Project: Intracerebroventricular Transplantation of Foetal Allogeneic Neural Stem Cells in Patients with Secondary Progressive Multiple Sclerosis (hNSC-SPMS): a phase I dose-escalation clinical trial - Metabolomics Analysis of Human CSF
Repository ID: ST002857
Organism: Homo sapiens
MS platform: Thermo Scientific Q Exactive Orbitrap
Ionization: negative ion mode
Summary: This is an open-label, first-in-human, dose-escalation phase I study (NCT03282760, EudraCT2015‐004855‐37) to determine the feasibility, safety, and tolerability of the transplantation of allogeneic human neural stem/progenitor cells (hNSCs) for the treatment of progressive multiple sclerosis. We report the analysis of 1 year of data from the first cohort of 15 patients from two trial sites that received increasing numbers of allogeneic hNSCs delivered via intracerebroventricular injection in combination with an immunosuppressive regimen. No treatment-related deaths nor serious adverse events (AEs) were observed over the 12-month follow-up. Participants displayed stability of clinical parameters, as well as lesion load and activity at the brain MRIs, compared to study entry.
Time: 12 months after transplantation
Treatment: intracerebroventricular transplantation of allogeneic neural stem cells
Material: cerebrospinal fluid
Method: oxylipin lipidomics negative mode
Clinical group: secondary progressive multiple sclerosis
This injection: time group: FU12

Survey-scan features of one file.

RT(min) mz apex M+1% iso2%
3.49 158.0813 2.3e4 - -
3.49 112.9979 2.2e4 - -
3.49 166.0976 2.1e4 - -
3.49 188.0823 2.1e4 - -
3.49 282.9946 2.0e4 - -
3.50 193.9258 4.5e4 - -
3.50 123.9008 3.8e4 - -
3.50 145.9297 3.4e4 - -
3.50 127.0387 2.7e4 - -
3.50 425.2004 2.3e4 - -
3.50 267.9289 2.1e4 - -
3.50 156.0656 2.0e4 - -
3.50 187.1332 1.2e5 - -
3.50 137.0708 6.1e4 - -
3.50 132.8667 3.9e4 - -
3.50 500.0902 3.6e4 - -
3.50 102.9554 3.3e4 - -
3.50 165.0659 2.8e4 - -
3.50 286.9696 2.8e4 - -
3.50 431.1233 2.7e4 - -
3.50 136.0504 2.5e4 - -
3.50 197.1175 2.4e4 - -
3.50 139.0502 2.4e4 - -
3.50 142.0498 2.3e4 - -
3.51 374.0449 7.2e4 - -
3.51 270.2074 5.5e4 - -
3.51 375.0423 4.1e4 - -
3.51 216.1235 3.8e4 - -
3.51 182.0816 3.5e4 - -
3.51 102.9321 3.3e4 - -
3.51 255.1218 2.9e4 - -
3.51 127.0137 2.5e4 - -
3.51 195.1134 2.2e4 - -
3.51 246.8860 2.0e4 - -
3.51 111.0550 2.0e4 - -
3.51 180.9725 7.0e4 - -
3.51 283.1918 4.3e4 - -
3.51 103.9189 2.8e4 - -
3.51 211.0457 2.4e4 - -
3.51 122.0347 2.1e4 - -
